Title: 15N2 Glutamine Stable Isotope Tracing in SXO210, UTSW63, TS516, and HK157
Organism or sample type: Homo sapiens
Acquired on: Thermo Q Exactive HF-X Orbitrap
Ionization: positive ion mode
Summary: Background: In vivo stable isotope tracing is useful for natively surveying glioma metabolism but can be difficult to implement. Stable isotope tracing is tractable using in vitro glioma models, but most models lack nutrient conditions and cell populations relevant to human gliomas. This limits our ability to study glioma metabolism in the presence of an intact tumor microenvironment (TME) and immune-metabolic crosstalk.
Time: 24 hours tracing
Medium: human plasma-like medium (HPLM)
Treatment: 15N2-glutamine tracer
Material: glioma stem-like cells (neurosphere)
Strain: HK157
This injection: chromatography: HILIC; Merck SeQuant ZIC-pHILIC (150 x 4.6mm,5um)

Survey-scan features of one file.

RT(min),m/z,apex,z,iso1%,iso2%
9.89,340.080,9.5e4,-,-,-
9.91,309.094,5.9e4,-,-,-
9.91,252.048,4.5e4,-,-,-
9.91,235.080,2.8e4,-,-,-
9.91,151.096,2.7e4,-,-,-
9.93,362.062,5.2e4,-,-,-
9.93,227.063,4.1e4,-,-,-
9.93,197.053,3.6e4,-,-,-
9.93,341.017,2.7e4,-,-,-
9.93,194.154,2.4e4,-,-,-
9.93,300.860,2.2e4,-,-,-
9.95,346.046,1.0e5,-,-,-
9.95,198.089,8.0e4,-,-,-
9.95,611.903,8.0e4,-,-,-
9.95,122.056,7.4e4,-,-,-
9.95,199.039,7.1e4,-,-,-
9.95,130.061,5.5e4,-,-,-
9.95,627.906,5.1e4,-,-,-
9.95,590.010,4.6e4,-,-,-
9.95,164.092,3.8e4,-,-,-
9.95,507.790,3.5e4,-,-,-
9.95,195.122,3.3e4,-,-,-
9.95,172.096,3.2e4,-,-,-
9.95,348.070,2.9e4,-,-,-
9.95,286.072,2.9e4,-,-,-
9.95,574.937,2.8e4,-,-,-
9.95,709.869,2.7e4,-,-,-
9.95,651.925,2.5e4,-,-,-
9.95,217.081,2.4e4,-,-,-
9.95,213.027,2.1e4,-,-,-
9.97,635.140,2.8e5,1,26,-
9.97,181.028,2.6e5,-,-,-
9.97,567.928,1.9e5,1,23,-
9.97,586.974,1.4e5,1,15,-
9.97,140.002,1.3e5,-,-,-
9.97,301.042,1.3e5,-,-,-
9.97,744.081,1.1e5,-,-,-
9.97,657.121,7.8e4,-,-,-
9.97,611.975,7.4e4,-,-,-
9.97,410.025,5.8e4,-,-,-
9.97,180.086,5.6e4,-,-,-
9.97,307.082,5.5e4,-,-,-
9.97,583.914,5.2e4,-,-,-
9.97,224.829,4.9e4,-,-,-
9.97,627.947,4.9e4,-,-,-
9.97,200.058,4.3e4,-,-,-
9.97,228.195,4.0e4,-,-,-
9.97,228.232,3.2e4,-,-,-
9.97,126.999,2.7e4,-,-,-
9.97,677.921,2.3e4,-,-,-
9.97,149.045,2.1e4,-,-,-
9.99,166.107,2.9e5,-,-,-
9.99,293.097,2.6e5,1,13,-
9.99,184.073,2.4e5,-,-,-
9.99,263.087,2.4e5,1,9,-
9.99,331.053,2.1e5,-,-,-
9.99,165.051,1.9e5,-,-,-
9.99,573.948,1.3e5,-,-,-
9.99,651.114,8.7e4,-,-,-
9.99,1036.974,7.6e4,1,33,-
9.99,671.912,6.8e4,-,-,-
9.99,403.131,6.5e4,-,-,-
9.99,595.929,5.1e4,-,-,-
9.99,205.082,4.9e4,-,-,-
9.99,673.096,4.7e4,-,-,-
9.99,679.105,4.5e4,-,-,-
9.99,158.012,4.5e4,-,-,-
9.99,605.924,4.4e4,-,-,-
9.99,484.116,4.1e4,-,-,-
9.99,235.092,4.0e4,-,-,-
9.99,693.895,4.0e4,-,-,-
9.99,695.078,3.8e4,-,-,-
9.99,310.086,3.3e4,-,-,-
9.99,297.082,3.3e4,-,-,-
9.99,373.097,3.1e4,-,-,-
9.99,622.018,3.0e4,-,-,-
9.99,115.095,2.9e4,-,-,-
9.99,268.132,2.9e4,-,-,-
9.99,121.101,2.8e4,-,-,-
9.99,717.059,2.2e4,-,-,-
9.99,142.086,2.1e4,-,-,-
9.99,296.102,2.1e4,-,-,-
10.01,285.068,2.6e5,-,-,-
10.01,567.940,2.5e5,1,17,-
10.01,570.998,2.3e5,1,22,15
10.01,589.008,1.6e5,-,-,-
10.01,573.935,1.1e5,-,-,-
10.01,589.950,1.1e5,-,-,-
10.01,589.907,1.0e5,1,21,-
10.01,1014.997,8.7e4,-,-,-
10.01,649.930,7.3e4,-,-,-
10.01,633.957,6.1e4,-,-,-
10.01,605.896,5.1e4,-,-,-
10.01,655.939,3.8e4,-,-,-
10.01,710.035,3.5e4,-,-,-
10.01,508.213,3.4e4,-,-,-
10.01,160.060,3.4e4,-,-,-
10.01,637.116,3.0e4,-,-,-
10.01,1036.964,2.9e4,1,85,-
10.01,591.981,2.6e4,-,-,-
10.01,262.050,2.6e4,-,-,-
10.01,167.106,2.3e4,-,-,-
10.01,200.103,2.3e4,-,-,-
10.01,175.119,2.1e4,-,-,-
10.03,589.923,1.3e5,-,-,-
10.03,567.967,9.2e4,-,-,-
10.03,611.932,7.5e4,-,-,-
10.03,687.886,4.6e4,-,-,-
10.03,569.925,3.7e4,-,-,-
10.03,605.883,3.1e4,-,-,-
10.03,236.899,3.1e4,-,-,-
10.03,426.990,2.5e4,-,-,-
10.03,212.153,2.2e4,-,-,-
10.03,102.034,2.2e4,-,-,-
10.05,232.061,4.7e4,-,-,-
10.05,627.877,3.5e4,-,-,-
10.05,745.084,2.8e4,-,-,-
10.05,673.909,2.7e4,-,-,-
10.05,118.110,2.4e4,-,-,-
10.07,136.062,2.5e5,-,-,-
10.07,157.133,7.4e4,-,-,-
10.07,395.086,5.2e4,-,-,-
10.07,172.975,4.9e4,-,-,-
10.07,238.037,4.0e4,-,-,-
10.07,97.028,2.7e4,-,-,-
10.07,376.936,2.3e4,-,-,-
10.07,178.035,2.1e4,-,-,-
10.09,405.008,4.1e4,-,-,-
10.09,223.081,2.4e4,-,-,-
10.10,235.080,2.4e4,-,-,-
10.10,202.886,2.2e4,-,-,-
10.12,207.017,5.8e4,-,-,-
10.12,278.902,4.8e4,-,-,-
10.12,122.074,3.2e4,-,-,-
10.14,140.985,9.6e4,-,-,-
10.14,360.865,2.3e4,-,-,-
10.16,103.086,7.8e4,-,-,-
10.16,338.883,6.5e4,-,-,-
10.16,340.950,3.2e4,-,-,-
10.16,188.175,2.9e4,-,-,-
10.16,258.662,2.7e4,-,-,-
10.16,230.247,2.4e4,-,-,-
10.16,420.831,2.2e4,-,-,-
10.16,234.918,2.2e4,-,-,-
10.18,162.899,5.4e4,-,-,-
10.18,184.920,4.3e4,-,-,-
10.18,266.865,3.3e4,-,-,-
10.18,404.025,3.0e4,-,-,-
10.18,136.097,2.6e4,-,-,-
10.20,438.841,2.4e4,-,-,-
10.20,96.928,2.4e4,-,-,-
10.22,298.943,6.7e4,-,-,-
10.22,393.947,4.3e4,-,-,-
10.22,224.908,3.3e4,-,-,-
10.22,105.042,3.3e4,-,-,-
10.22,172.116,2.3e4,-,-,-
10.22,353.955,2.1e4,-,-,-
10.22,416.860,2.1e4,-,-,-
10.24,374.903,8.7e4,-,-,-
10.24,205.154,7.2e4,-,-,-
10.24,468.853,6.6e4,-,-,-
10.24,244.932,5.4e4,-,-,-
10.24,294.876,3.5e4,-,-,-
10.24,432.085,2.8e4,-,-,-
10.24,149.060,2.5e4,-,-,-
10.24,218.936,2.1e4,-,-,-
10.26,134.117,2.8e4,-,-,-
10.26,314.917,2.6e4,-,-,-
10.26,105.074,2.4e4,-,-,-
10.26,214.959,2.3e4,-,-,-
10.26,168.946,2.2e4,-,-,-
10.28,322.909,6.5e4,-,-,-
10.28,250.891,4.0e4,-,-,-
10.30,452.879,5.9e4,-,-,-
10.30,122.085,4.5e4,-,-,-
10.30,303.902,2.6e4,-,-,-
10.32,150.112,2.9e5,-,-,-
10.32,189.073,1.2e5,-,-,-
10.32,391.910,3.7e4,-,-,-
10.32,89.072,3.2e4,-,-,-
10.32,518.899,2.4e4,-,-,-
10.32,85.076,2.2e4,-,-,-
10.34,136.062,1.9e5,-,-,-
10.34,122.057,6.3e4,-,-,-
10.34,393.025,4.5e4,-,-,-
10.34,188.896,4.0e4,-,-,-
10.36,365.035,3.3e5,1,12,-
10.36,371.043,1.6e5,1,13,-
10.36,387.017,1.5e5,1,16,-
10.36,408.998,6.7e4,-,-,-
10.36,402.990,5.8e4,-,-,-
10.36,252.049,5.0e4,-,-,-
10.36,134.966,4.0e4,-,-,-
10.36,85.028,3.0e4,-,-,-
10.38,172.922,6.4e4,-,-,-
10.38,538.166,6.3e4,-,-,-
10.38,156.948,5.6e4,-,-,-
10.38,381.008,4.3e4,-,-,-
10.38,127.050,2.3e4,-,-,-
10.38,118.063,2.2e4,-,-,-
10.40,102.055,1.3e5,-,-,-
10.40,265.111,1.1e5,-,-,-
10.40,631.168,9.0e4,-,-,-
10.40,287.087,6.4e4,-,-,-
10.40,134.081,3.4e4,-,-,-
10.40,227.063,3.0e4,-,-,-
10.40,150.940,2.9e4,-,-,-
10.40,209.013,2.5e4,-,-,-
10.40,175.119,2.2e4,-,-,-
10.42,91.054,2.0e5,-,-,-
10.42,285.069,1.8e5,-,-,-
10.42,403.131,8.6e4,-,-,-
10.42,301.042,8.3e4,-,-,-
10.42,484.984,7.4e4,-,-,-
10.42,241.081,4.2e4,-,-,-
10.42,204.098,3.4e4,-,-,-
10.42,363.150,3.0e4,-,-,-
10.42,500.957,2.9e4,-,-,-
10.42,217.082,2.7e4,-,-,-
10.44,447.028,1.8e5,-,-,-
10.44,463.002,1.4e5,-,-,-
10.44,249.071,1.1e5,-,-,-
10.44,469.010,7.5e4,-,-,-
10.44,180.086,6.9e4,-,-,-
10.44,177.087,6.0e4,-,-,-
10.44,582.951,5.6e4,-,-,-
10.44,271.053,5.0e4,-,-,-
10.44,338.799,4.8e4,-,-,-
10.44,212.842,4.7e4,-,-,-
10.44,444.031,4.7e4,-,-,-
10.44,198.866,4.5e4,-,-,-
10.44,194.102,4.0e4,-,-,-
10.44,566.977,3.7e4,-,-,-
10.44,179.061,3.4e4,-,-,-
10.44,139.050,2.9e4,-,-,-
10.44,159.113,2.4e4,-,-,-
10.44,478.977,2.3e4,-,-,-
10.46,235.092,3.8e5,-,-,-
10.46,132.065,3.5e5,-,-,-
10.46,174.886,2.5e5,-,-,-
10.46,398.810,1.8e5,-,-,-
10.46,356.075,1.4e5,-,-,-
10.46,184.073,1.1e5,-,-,-
10.46,114.055,1.0e5,-,-,-
10.46,284.869,9.4e4,-,-,-
10.46,220.915,7.4e4,-,-,-
10.46,198.089,6.9e4,-,-,-
10.46,378.057,6.8e4,-,-,-
10.46,236.889,6.6e4,-,-,-
10.46,247.093,5.9e4,-,-,-
10.46,374.846,5.3e4,-,-,-
10.46,88.039,5.1e4,-,-,-
10.46,450.993,5.0e4,-,-,-
10.46,280.858,5.0e4,-,-,-
10.46,356.838,4.3e4,-,-,-
10.46,89.034,4.2e4,-,-,-
10.46,164.092,4.0e4,-,-,-
10.46,144.934,3.9e4,-,-,-
10.46,383.217,3.9e4,-,-,-
10.46,310.809,3.8e4,-,-,-
10.46,340.864,3.8e4,-,-,-
10.46,112.075,3.4e4,-,-,-
10.46,359.906,3.3e4,-,-,-
10.46,300.860,2.7e4,-,-,-
10.46,354.027,2.5e4,-,-,-
10.46,116.107,2.4e4,-,-,-
10.46,239.138,2.2e4,-,-,-
10.46,274.274,2.1e4,-,-,-
10.46,400.039,2.1e4,-,-,-
10.48,294.835,1.9e5,-,-,-
10.48,300.843,1.5e5,-,-,-
10.48,414.784,1.2e5,-,-,-
10.48,205.082,1.1e5,-,-,-
10.48,382.837,9.2e4,-,-,-
10.48,316.817,8.5e4,-,-,-
10.48,224.825,7.9e4,-,-,-
10.48,436.765,6.6e4,-,-,-
10.48,429.011,6.2e4,-,-,-
10.48,88.112,6.1e4,-,-,-
10.48,420.792,6.0e4,-,-,-
10.48,257.932,5.5e4,-,-,-
10.48,430.758,5.4e4,-,-,-
10.48,166.086,4.6e4,-,-,-
10.48,220.887,4.3e4,-,-,-
10.48,134.045,4.2e4,-,-,-
10.48,338.341,3.8e4,-,-,-
10.48,276.195,3.8e4,-,-,-
10.48,307.026,3.4e4,-,-,-
10.48,306.851,3.2e4,-,-,-
10.48,454.859,3.2e4,-,-,-
10.48,488.949,2.6e4,-,-,-
10.48,160.909,2.5e4,-,-,-
10.48,232.065,2.5e4,-,-,-
10.48,240.094,2.4e4,-,-,-
10.48,332.791,2.3e4,-,-,-
10.48,348.961,2.2e4,-,-,-
10.50,317.084,6.6e4,-,-,-
10.50,322.825,6.2e4,-,-,-
10.50,472.975,5.2e4,-,-,-
10.50,322.077,3.0e4,-,-,-
10.50,492.815,2.7e4,-,-,-
10.51,196.868,3.1e5,-,-,-
10.51,183.965,7.0e4,-,-,-
10.51,358.872,6.6e4,-,-,-
10.53,194.154,2.5e4,-,-,-
10.55,122.084,8.7e4,-,-,-
10.55,156.948,3.4e4,-,-,-
10.55,172.922,2.9e4,-,-,-
10.55,157.170,2.6e4,-,-,-
10.55,107.967,2.3e4,-,-,-
10.59,244.932,4.4e4,-,-,-
10.59,118.089,3.0e4,-,-,-
10.59,224.908,2.7e4,-,-,-
10.59,236.899,2.2e4,-,-,-
10.59,377.934,2.1e4,-,-,-
10.61,382.876,4.0e4,-,-,-
10.61,399.143,3.2e4,-,-,-
10.63,338.883,7.0e4,-,-,-
10.65,122.071,5.1e4,-,-,-
10.65,180.904,5.1e4,-,-,-
10.65,465.146,3.2e4,-,-,-
10.65,202.886,2.6e4,-,-,-
10.65,381.078,2.1e4,-,-,-
10.65,461.899,2.1e4,-,-,-
10.67,398.850,4.4e4,-,-,-
10.67,266.865,4.0e4,-,-,-
10.67,218.936,2.3e4,-,-,-
10.69,322.909,6.8e4,-,-,-
10.69,400.886,2.6e4,-,-,-
10.69,171.132,2.2e4,-,-,-
10.71,112.895,8.5e4,-,-,-
10.71,309.165,4.6e4,-,-,-
10.71,444.031,3.6e4,-,-,-
10.71,118.068,3.4e4,-,-,-
10.71,115.086,2.3e4,-,-,-
10.71,387.970,2.2e4,-,-,-
10.71,319.876,2.2e4,-,-,-
10.71,268.132,2.1e4,-,-,-
10.73,96.922,1.3e5,-,-,-
10.73,176.875,5.1e4,-,-,-
10.73,158.922,4.6e4,-,-,-
10.73,390.982,3.8e4,-,-,-
10.73,421.172,3.6e4,-,-,-
10.73,143.039,2.7e4,-,-,-
10.73,364.865,2.2e4,-,-,-
10.75,80.948,1.4e5,-,-,-
10.75,396.842,3.3e4,-,-,-
10.75,251.054,3.2e4,-,-,-
10.75,208.934,2.9e4,-,-,-
10.75,195.122,2.7e4,-,-,-
10.75,244.190,2.2e4,-,-,-
10.75,115.050,2.2e4,-,-,-
10.75,98.984,2.1e4,-,-,-
10.75,224.128,2.1e4,-,-,-
10.77,113.107,6.5e4,-,-,-
10.77,80.954,2.7e4,-,-,-
10.77,158.081,2.4e4,-,-,-
10.77,148.097,2.4e4,-,-,-
10.79,144.048,2.8e4,-,-,-
10.81,269.018,2.7e5,1,11,-
10.81,72.081,1.2e5,-,-,-
10.81,175.144,1.1e5,-,-,-
10.81,550.920,6.6e4,-,-,-
10.81,250.891,4.2e4,-,-,-
10.81,131.146,3.8e4,-,-,-
10.81,582.868,3.4e4,-,-,-
10.83,506.944,2.2e5,1,22,14
10.83,315.079,1.9e5,-,-,-
10.83,522.931,1.4e5,1,14,-
10.83,544.913,1.4e5,-,-,-
10.83,566.895,8.1e4,-,-,-
10.83,224.827,5.4e4,-,-,-
10.83,648.885,4.0e4,-,-,-
10.83,566.923,4.0e4,-,-,-
10.83,588.876,3.8e4,-,-,-
10.83,524.955,3.0e4,-,-,-
10.83,530.923,3.0e4,-,-,-
10.83,560.887,2.6e4,-,-,-
10.83,558.788,2.4e4,-,-,-
10.83,118.110,2.3e4,-,-,-
10.85,506.957,3.5e5,1,10,-
10.85,528.939,1.8e5,1,12,-
10.85,502.001,1.6e5,-,-,-
10.85,547.971,1.2e5,1,22,14
10.85,563.948,4.5e4,-,-,-
10.85,97.028,4.4e4,-,-,-
10.85,158.012,3.3e4,-,-,-
10.85,72.044,3.1e4,-,-,-
10.85,376.936,2.6e4,-,-,-
10.85,396.915,2.6e4,-,-,-
10.85,604.850,2.6e4,-,-,-
10.85,664.859,2.3e4,-,-,-
10.87,528.926,8.3e4,-,-,-
10.87,544.900,3.8e4,-,-,-
10.87,176.995,3.6e4,-,-,-
10.87,419.315,2.7e4,-,-,-
10.87,632.912,2.5e4,-,-,-
10.87,132.085,2.4e4,-,-,-
10.89,94.929,1.7e5,-,-,-
10.89,72.081,5.0e4,-,-,-
